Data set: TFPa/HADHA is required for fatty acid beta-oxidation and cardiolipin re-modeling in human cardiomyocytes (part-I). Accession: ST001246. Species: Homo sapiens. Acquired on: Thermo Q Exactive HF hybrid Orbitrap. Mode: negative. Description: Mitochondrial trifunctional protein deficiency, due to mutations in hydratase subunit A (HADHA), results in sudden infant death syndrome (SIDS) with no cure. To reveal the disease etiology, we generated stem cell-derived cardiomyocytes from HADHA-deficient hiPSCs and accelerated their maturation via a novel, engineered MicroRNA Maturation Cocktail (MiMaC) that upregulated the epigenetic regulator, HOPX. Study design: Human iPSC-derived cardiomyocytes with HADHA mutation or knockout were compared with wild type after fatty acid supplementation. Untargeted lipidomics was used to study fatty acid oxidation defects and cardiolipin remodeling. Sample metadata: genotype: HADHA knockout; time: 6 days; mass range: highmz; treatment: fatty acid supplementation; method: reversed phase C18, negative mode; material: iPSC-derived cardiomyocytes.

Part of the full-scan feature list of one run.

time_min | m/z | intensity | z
8.41 | 1595.937 | 8.5e4 | 1
8.41 | 1604.947 | 8.0e4 | 1
8.41 | 1585.907 | 6.8e4 | 1
8.41 | 1613.931 | 5.6e4 | -
8.41 | 1547.989 | 5.5e4 | -
8.41 | 1336.345 | 4.5e4 | 1
8.41 | 1691.952 | 3.2e4 | 1
8.41 | 1222.911 | 2.7e4 | 1
8.41 | 1339.341 | 2.6e4 | -
8.41 | 1717.918 | 2.4e4 | -
8.41 | 1618.914 | 2.1e4 | -
8.42 | 1549.923 | 8.9e4 | -
8.42 | 1632.946 | 4.0e4 | -
8.42 | 1443.440 | 3.5e4 | -
8.42 | 1543.952 | 5.7e4 | 1
8.42 | 1479.990 | 5.2e4 | -
8.42 | 1589.895 | 5.0e4 | -
8.43 | 1424.173 | 1.3e5 | 1
8.43 | 1423.758 | 1.2e5 | -
8.43 | 1611.930 | 9.2e4 | 1
8.43 | 1559.963 | 7.8e4 | -
8.43 | 1511.940 | 7.7e4 | -
8.43 | 1546.886 | 4.9e4 | -
8.43 | 1425.766 | 4.4e4 | -
8.43 | 1617.923 | 4.2e4 | -
8.43 | 1664.931 | 3.5e4 | -
8.43 | 1694.922 | 3.5e4 | -
8.43 | 1561.967 | 2.1e4 | -
8.43 | 1615.923 | 6.7e4 | -
8.44 | 1456.942 | 6.7e4 | -
8.44 | 1599.968 | 5.3e4 | -
8.44 | 1481.964 | 4.0e4 | -
8.45 | 1575.935 | 6.0e4 | -
8.45 | 1638.934 | 4.8e4 | -
8.45 | 1456.452 | 1.1e5 | 1
8.45 | 1631.961 | 7.0e4 | -
8.45 | 1512.945 | 6.5e4 | -
8.45 | 1703.950 | 3.9e4 | -
8.46 | 1528.025 | 1.0e5 | -
8.46 | 1576.950 | 7.5e4 | -
8.46 | 1524.905 | 7.1e4 | 1
8.46 | 1478.435 | 5.6e4 | -
8.46 | 1568.930 | 3.0e4 | -
8.47 | 1489.932 | 1.3e5 | -
8.47 | 1623.953 | 9.1e4 | -
8.47 | 1616.934 | 8.1e4 | -
8.47 | 1479.961 | 5.3e4 | -
8.47 | 1597.982 | 9.0e4 | -
8.48 | 1456.995 | 1.3e5 | -
8.48 | 1449.646 | 1.1e5 | -
8.48 | 1452.777 | 9.7e4 | -
8.48 | 1570.940 | 9.3e4 | -
8.48 | 1451.320 | 8.1e4 | -
8.48 | 1461.473 | 7.0e4 | -
8.48 | 1479.443 | 6.7e4 | -
8.48 | 1542.965 | 6.4e4 | -
8.48 | 1453.884 | 3.6e4 | -
8.48 | 1533.969 | 1.2e5 | -
8.48 | 1386.949 | 3.1e4 | -
8.49 | 1490.945 | 7.5e4 | -
8.49 | 1407.929 | 3.1e4 | -
8.50 | 1533.927 | 9.6e4 | -
8.50 | 1393.908 | 5.3e4 | -
8.51 | 1622.955 | 1.4e5 | -
8.51 | 1434.965 | 1.1e5 | 1
8.51 | 1598.996 | 8.3e4 | -
8.51 | 1567.935 | 7.5e4 | -
8.51 | 1462.459 | 4.2e4 | -
8.52 | 1631.961 | 1.1e5 | -
8.52 | 1569.939 | 1.1e5 | -
8.52 | 1526.907 | 2.8e4 | -
8.52 | 1482.465 | 1.0e5 | 2
8.52 | 1577.937 | 7.6e4 | -
8.52 | 1419.919 | 4.9e4 | -
8.53 | 1576.951 | 1.3e5 | -
8.53 | 1550.924 | 1.2e5 | -
8.53 | 1476.216 | 1.1e5 | 1
8.53 | 1476.172 | 1.0e5 | 1
8.53 | 1615.932 | 9.3e4 | -
8.53 | 1612.925 | 6.2e4 | -
8.53 | 1572.899 | 5.6e4 | -
8.53 | 1445.000 | 5.3e4 | -
8.53 | 1511.955 | 5.1e4 | 1
8.53 | 1385.949 | 4.3e4 | -
8.53 | 1223.910 | 4.0e4 | -
8.54 | 1652.935 | 3.4e4 | -
8.54 | 1417.971 | 3.2e4 | -
8.55 | 1613.919 | 6.6e4 | -
8.55 | 1483.966 | 3.5e4 | -
8.55 | 1436.963 | 3.5e4 | -
8.55 | 1593.939 | 3.4e4 | -
8.55 | 1413.969 | 1.1e5 | 1
8.55 | 1513.947 | 9.8e4 | -
8.55 | 1643.940 | 4.9e4 | -
8.55 | 1475.714 | 4.3e4 | -
8.55 | 1632.950 | 4.1e4 | 1
8.55 | 1568.958 | 3.6e4 | -
8.56 | 1495.473 | 3.0e4 | -
8.56 | 1664.967 | 7.6e4 | -
8.56 | 1476.279 | 4.4e4 | 2
8.56 | 1591.937 | 4.1e4 | -
8.56 | 1632.929 | 3.9e4 | -
8.56 | 1516.953 | 3.0e4 | -
8.56 | 1484.983 | 2.8e4 | 1
8.56 | 1695.914 | 2.0e4 | 1
8.57 | 1475.776 | 1.2e5 | 1
8.57 | 1638.945 | 1.2e5 | -
8.57 | 1655.968 | 1.1e5 | 1
8.57 | 1647.967 | 1.0e5 | -
8.57 | 1514.945 | 8.9e4 | -
8.57 | 1615.898 | 7.6e4 | 1
8.57 | 1434.949 | 7.2e4 | -
8.57 | 1602.969 | 7.2e4 | 1
8.57 | 1596.954 | 6.6e4 | -
8.57 | 1578.936 | 6.0e4 | -
8.57 | 1642.937 | 5.6e4 | -
8.57 | 1679.960 | 5.0e4 | -
8.57 | 1703.952 | 2.5e4 | -
8.57 | 1322.920 | 5.7e4 | 1
8.57 | 1478.224 | 5.1e4 | -
8.57 | 1677.956 | 4.8e4 | -
8.57 | 1634.942 | 3.9e4 | -
8.57 | 1651.931 | 3.6e4 | -
8.57 | 1724.938 | 3.4e4 | -
8.57 | 1650.972 | 2.7e4 | -
8.57 | 1719.932 | 2.6e4 | -
8.57 | 1729.976 | 2.5e4 | 1
8.57 | 1721.933 | 2.4e4 | 1
8.57 | 1496.476 | 2.3e4 | -
8.57 | 1689.916 | 2.3e4 | -
8.57 | 1747.975 | 1.7e4 | -
8.58 | 1552.027 | 1.9e4 | -
8.58 | 1563.974 | 3.5e4 | -
8.58 | 1631.927 | 3.5e4 | -
8.58 | 1599.917 | 3.1e4 | -
8.58 | 1483.000 | 3.0e4 | -
8.58 | 1669.946 | 2.6e4 | -
8.58 | 1737.970 | 2.2e4 | 1
8.58 | 1662.996 | 1.3e5 | 1
8.58 | 1637.953 | 1.1e5 | -
8.58 | 1601.965 | 9.7e4 | -
8.58 | 1639.942 | 8.6e4 | -
8.58 | 1648.972 | 8.5e4 | 1
8.58 | 1433.953 | 7.7e4 | -
8.58 | 1640.922 | 7.6e4 | 1
8.58 | 1614.901 | 7.3e4 | -
8.58 | 1595.948 | 6.7e4 | -
8.58 | 1431.969 | 6.6e4 | 1
8.58 | 1624.009 | 5.8e4 | 1
8.58 | 1665.967 | 5.3e4 | -
8.58 | 1419.927 | 4.9e4 | -
8.58 | 1372.935 | 4.6e4 | -
8.58 | 1658.956 | 3.8e4 | 1
8.58 | 1538.967 | 3.3e4 | -
8.58 | 1746.958 | 2.9e4 | -
8.58 | 1681.956 | 2.7e4 | -
8.58 | 1269.855 | 2.4e4 | -
8.58 | 1698.894 | 2.3e4 | 1
8.58 | 1767.942 | 2.0e4 | -
8.58 | 1492.754 | 1.9e4 | -
8.58 | 1418.981 | 1.9e4 | -
8.59 | 1683.968 | 3.2e4 | -
8.59 | 1618.933 | 2.5e4 | -
8.59 | 1736.912 | 2.2e4 | -
8.59 | 1489.003 | 3.0e4 | -
8.59 | 1395.928 | 1.9e4 | -
8.59 | 1716.941 | 2.0e4 | -
8.59 | 1685.960 | 2.0e4 | -
8.59 | 1600.921 | 2.0e4 | -
8.59 | 1470.017 | 1.9e4 | -
8.60 | 1457.988 | 1.0e5 | 1
8.60 | 1321.919 | 4.9e4 | -
8.60 | 1604.950 | 3.8e4 | -
8.60 | 1598.910 | 3.6e4 | -
8.60 | 1684.968 | 3.0e4 | -
8.60 | 1553.034 | 2.5e4 | -
8.60 | 1476.279 | 2.5e4 | -
8.60 | 1723.945 | 2.3e4 | 1
8.60 | 1744.989 | 2.1e4 | -
8.60 | 1686.953 | 2.1e4 | -
8.60 | 1703.955 | 1.9e4 | -
8.60 | 1498.200 | 1.7e4 | -
8.60 | 1759.956 | 1.7e4 | -
8.61 | 1441.998 | 2.4e4 | -
8.62 | 1592.981 | 1.8e4 | -
8.62 | 1518.922 | 2.1e4 | -
8.62 | 1343.899 | 2.0e4 | -
8.62 | 1626.935 | 1.8e4 | -
8.62 | 1616.890 | 3.4e4 | -
8.62 | 1268.852 | 2.7e4 | -
8.62 | 1543.954 | 2.2e4 | 1
8.62 | 1599.910 | 1.7e4 | -
8.64 | 1560.375 | 4.1e4 | 1
8.64 | 1544.387 | 3.4e4 | 1
8.64 | 1533.356 | 3.0e4 | 1
8.64 | 1543.383 | 2.2e4 | -
8.64 | 1517.920 | 2.0e4 | -
8.66 | 1349.939 | 6.3e4 | -
8.66 | 1703.963 | 1.8e4 | -
8.66 | 1623.967 | 1.8e4 | -
8.67 | 1570.953 | 2.0e4 | -
8.67 | 1595.939 | 1.7e4 | -
8.67 | 1628.986 | 2.5e4 | -
8.67 | 1407.972 | 1.8e4 | 1
8.68 | 1485.979 | 1.2e5 | 1
8.68 | 1606.003 | 1.2e5 | 1
8.68 | 1608.978 | 9.6e4 | 1
8.68 | 1369.915 | 5.9e4 | 1
8.68 | 1546.981 | 5.0e4 | -
8.68 | 1586.984 | 4.9e4 | -
8.68 | 1591.991 | 4.4e4 | 1
8.68 | 1688.001 | 3.8e4 | 1
8.68 | 1548.978 | 3.4e4 | -
8.68 | 1434.991 | 2.9e4 | -
8.68 | 1350.943 | 2.8e4 | -
8.68 | 1502.236 | 2.1e4 | 1
8.68 | 1377.961 | 1.9e4 | -
8.69 | 1674.991 | 2.5e4 | 1
8.69 | 1681.991 | 2.5e4 | 1
8.69 | 1668.942 | 2.2e4 | -
8.70 | 1467.009 | 5.5e4 | -
8.70 | 1545.975 | 4.8e4 | -
8.70 | 1663.968 | 3.5e4 | -
8.70 | 1667.947 | 3.3e4 | -
8.70 | 1587.989 | 2.5e4 | -
8.70 | 1629.971 | 2.1e4 | -
8.70 | 1501.786 | 1.8e4 | 1
8.70 | 1454.897 | 1.8e4 | -
8.71 | 1296.885 | 4.9e4 | 1
8.71 | 1666.939 | 3.1e4 | -
8.71 | 1591.974 | 2.9e4 | -
8.71 | 1552.020 | 2.5e4 | -
8.72 | 1673.989 | 2.2e4 | -
8.72 | 1479.905 | 4.8e4 | 1
8.72 | 1661.988 | 4.3e4 | -
8.72 | 1443.929 | 3.2e4 | -
8.72 | 1681.965 | 2.6e4 | -
8.72 | 1648.977 | 2.5e4 | -
8.72 | 1490.019 | 2.2e4 | 1
8.72 | 1563.885 | 2.2e4 | -
8.72 | 1628.944 | 2.0e4 | 1
8.73 | 1611.975 | 7.1e4 | -
8.73 | 1551.019 | 6.7e4 | -
8.73 | 1598.950 | 4.7e4 | -
8.73 | 1588.929 | 4.2e4 | 1
8.73 | 1613.965 | 2.8e4 | -
8.73 | 1270.868 | 2.4e4 | 1
8.73 | 1280.000 | 2.3e4 | -
8.73 | 1677.951 | 2.2e4 | -
8.73 | 1484.932 | 2.2e4 | -
8.73 | 1488.977 | 2.1e4 | -
8.73 | 1634.953 | 2.0e4 | -
8.73 | 1721.927 | 1.8e4 | 1
8.75 | 1587.916 | 3.1e4 | -
8.75 | 1620.932 | 1.8e4 | -
8.75 | 1222.913 | 2.0e4 | -
8.75 | 1741.948 | 2.0e4 | -
8.75 | 1516.956 | 9.7e4 | -
8.75 | 1469.941 | 9.6e4 | -
8.75 | 1510.950 | 7.8e4 | 1
8.75 | 1612.975 | 7.0e4 | -
8.75 | 1605.958 | 4.8e4 | -
8.75 | 1310.861 | 4.3e4 | 1
8.75 | 1574.969 | 4.0e4 | -
8.75 | 1627.946 | 3.9e4 | -
8.75 | 1671.914 | 3.0e4 | -
8.75 | 1695.946 | 2.9e4 | -
8.75 | 1680.963 | 2.7e4 | -
8.75 | 1594.931 | 2.6e4 | -
8.75 | 1644.938 | 2.6e4 | -
8.75 | 1547.926 | 2.2e4 | -
8.76 | 1589.899 | 5.1e4 | -
8.76 | 1653.945 | 4.4e4 | -
8.76 | 1662.976 | 2.9e4 | -
8.76 | 1614.940 | 9.3e4 | 1
8.76 | 1285.849 | 7.3e4 | -
8.76 | 1591.895 | 5.8e4 | -
8.76 | 1426.777 | 4.3e4 | -
8.76 | 1444.937 | 4.0e4 | -
8.76 | 1607.953 | 4.0e4 | -
8.76 | 1573.894 | 3.3e4 | -
8.76 | 1657.950 | 3.2e4 | -
8.76 | 1562.959 | 3.1e4 | -
8.76 | 1693.939 | 2.4e4 | -
8.77 | 1552.941 | 7.3e4 | -
8.77 | 1548.911 | 3.0e4 | -
8.78 | 1626.965 | 3.3e4 | -
8.78 | 1286.851 | 3.0e4 | -
8.78 | 1223.909 | 2.1e4 | -
8.78 | 1512.968 | 5.0e4 | -
8.78 | 1609.945 | 4.8e4 | -
8.78 | 1284.848 | 1.2e5 | -
8.78 | 1470.952 | 1.2e5 | -
8.78 | 1571.951 | 9.2e4 | -
8.78 | 1491.946 | 8.9e4 | 1
8.78 | 1451.720 | 8.8e4 | -
8.78 | 1616.925 | 8.8e4 | -
8.78 | 1613.937 | 8.5e4 | -
8.78 | 1454.176 | 8.3e4 | -
8.78 | 1567.947 | 8.0e4 | -
8.78 | 1597.955 | 7.5e4 | -
8.78 | 1569.941 | 7.0e4 | 1
8.78 | 1601.004 | 6.9e4 | -
8.78 | 1526.917 | 6.2e4 | 1
8.78 | 1412.361 | 6.1e4 | -
8.78 | 1514.976 | 6.0e4 | -
8.78 | 1706.969 | 5.6e4 | -
8.78 | 1458.465 | 5.3e4 | -
8.78 | 1592.906 | 5.2e4 | -
8.78 | 1654.949 | 5.1e4 | 1
8.78 | 1635.945 | 4.7e4 | -
8.78 | 1645.943 | 4.3e4 | -
8.78 | 1411.364 | 4.3e4 | -
8.78 | 1509.931 | 4.0e4 | -
8.78 | 1696.938 | 3.3e4 | -
8.79 | 1618.949 | 7.7e4 | -
8.79 | 1574.907 | 5.6e4 | 1
8.79 | 1563.952 | 3.6e4 | -
8.79 | 1471.473 | 1.2e5 | -
8.80 | 1489.945 | 1.3e5 | 1
8.80 | 1458.013 | 1.3e5 | 1
8.80 | 1454.217 | 1.3e5 | -
8.80 | 1452.272 | 1.1e5 | 2
8.80 | 1513.969 | 6.5e4 | -
8.80 | 1600.001 | 5.9e4 | -
8.80 | 1544.978 | 4.5e4 | -
8.80 | 1452.331 | 4.2e4 | -
8.80 | 1454.279 | 3.8e4 | -
8.80 | 1528.927 | 3.3e4 | -
8.80 | 1222.910 | 3.2e4 | -
8.81 | 1453.830 | 7.8e4 | -
8.81 | 1590.905 | 4.7e4 | -
8.81 | 1572.954 | 8.9e4 | -
8.81 | 1634.954 | 5.1e4 | -
8.81 | 1699.944 | 4.1e4 | -
8.81 | 1393.968 | 2.9e4 | -
8.82 | 1472.471 | 8.6e4 | -
8.82 | 1609.949 | 5.9e4 | -
8.82 | 1593.932 | 4.6e4 | -
8.83 | 1543.969 | 1.3e5 | -
8.83 | 1552.931 | 1.2e5 | 1
8.83 | 1639.985 | 1.0e5 | -
8.83 | 1477.788 | 7.4e4 | -
8.83 | 1484.480 | 6.3e4 | 2
8.83 | 1517.964 | 5.3e4 | -
8.83 | 1452.332 | 4.1e4 | -
8.83 | 1296.886 | 3.6e4 | 1
8.83 | 1602.014 | 3.4e4 | -
8.83 | 1420.999 | 3.0e4 | -
8.83 | 1577.974 | 1.3e5 | -
8.83 | 1436.971 | 4.2e4 | -
8.84 | 1569.972 | 3.9e4 | -
8.84 | 1700.945 | 3.1e4 | -
8.84 | 1578.967 | 1.0e5 | -
8.84 | 1640.959 | 9.2e4 | -
8.84 | 1515.951 | 9.1e4 | -
8.84 | 1538.977 | 9.0e4 | -
8.84 | 1617.926 | 8.6e4 | -
8.84 | 1561.958 | 7.8e4 | -
8.84 | 1478.232 | 7.8e4 | 1
8.84 | 1619.940 | 6.4e4 | -
8.84 | 1636.944 | 4.2e4 | -
8.84 | 1497.482 | 3.7e4 | -
8.84 | 1662.951 | 3.1e4 | -
8.84 | 1594.948 | 2.9e4 | -
8.84 | 1691.940 | 1.7e4 | -
8.86 | 1483.027 | 1.3e5 | -
8.86 | 1419.991 | 3.7e4 | -
8.86 | 1649.982 | 6.5e4 | -
8.86 | 1606.975 | 3.1e4 | -
8.86 | 1595.958 | 2.9e4 | -
8.86 | 1408.953 | 2.8e4 | -
8.86 | 1731.988 | 2.3e4 | -
8.86 | 1525.915 | 1.7e4 | -
8.86 | 1562.984 | 1.0e5 | -
8.86 | 1279.989 | 3.5e4 | 1
8.87 | 1659.983 | 4.5e4 | -
8.87 | 1395.928 | 2.1e4 | -
8.87 | 1598.972 | 4.0e4 | -
8.87 | 1521.974 | 1.3e5 | 1
8.87 | 1575.985 | 1.3e5 | -
8.87 | 1657.984 | 7.2e4 | -
8.87 | 1477.789 | 7.1e4 | -
8.87 | 1650.985 | 6.9e4 | -
8.87 | 1603.982 | 6.8e4 | -
8.87 | 1564.995 | 5.3e4 | -
8.87 | 1478.839 | 3.7e4 | -
8.87 | 1278.977 | 2.9e4 | -
8.87 | 1479.798 | 2.8e4 | -
8.87 | 1620.938 | 2.5e4 | -
8.87 | 1683.958 | 2.1e4 | -
8.87 | 1726.963 | 2.0e4 | -
8.87 | 1697.929 | 2.0e4 | -
8.88 | 1661.962 | 3.6e4 | -
8.88 | 1656.939 | 2.7e4 | -
8.88 | 1717.961 | 2.1e4 | -
8.88 | 1484.011 | 4.7e4 | -
8.88 | 1600.922 | 3.7e4 | -
8.88 | 1658.991 | 6.8e4 | -
8.88 | 1643.944 | 6.7e4 | -
